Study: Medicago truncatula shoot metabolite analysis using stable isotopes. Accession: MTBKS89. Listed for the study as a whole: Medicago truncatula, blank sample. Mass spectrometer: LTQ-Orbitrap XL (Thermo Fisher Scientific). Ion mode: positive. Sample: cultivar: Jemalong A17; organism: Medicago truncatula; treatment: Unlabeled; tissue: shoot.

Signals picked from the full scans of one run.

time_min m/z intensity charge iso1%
19.00 462.234 1.0e5 - -
19.04 405.137 6.4e5 1 16
19.04 427.195 5.2e5 1 25
19.04 191.143 2.8e5 - -
19.04 222.083 2.4e5 - -
19.04 387.202 2.4e5 - -
19.04 364.124 2.2e5 - -
19.04 450.271 1.8e5 1 26
19.04 365.145 1.6e5 - -
19.04 247.129 1.5e5 - -
19.04 425.203 1.4e5 1 13
19.04 510.255 1.1e5 - -
19.07 530.214 4.6e5 1 28
19.07 370.171 3.5e5 1 17
19.07 295.166 1.9e5 - -
19.07 335.134 1.4e5 - -
19.07 317.124 1.2e5 - -
19.10 471.082 4.7e5 1 17
19.10 372.260 2.2e5 - -
19.10 344.229 2.0e5 - -
19.10 279.138 1.9e5 - -
19.10 395.146 1.3e5 - -
19.10 427.267 1.1e5 - -
19.10 477.099 1.0e5 - -
19.12 452.108 6.4e5 2 35
19.12 433.124 5.4e5 1 20
19.12 331.151 5.3e5 1 16
19.12 433.148 4.8e5 1 17
19.12 466.165 2.8e5 1 24
19.12 763.279 2.3e5 - -
19.12 903.208 1.8e5 - -
19.12 401.228 1.6e5 2 49
19.12 401.479 1.5e5 - -
19.12 244.031 1.1e5 - -
19.12 457.093 1.0e5 - -
19.12 534.635 9.8e4 3 82
19.15 777.244 5.2e5 1 33
19.15 793.209 5.2e5 1 34
19.15 558.172 4.9e5 2 45
19.15 910.321 3.2e5 1 44
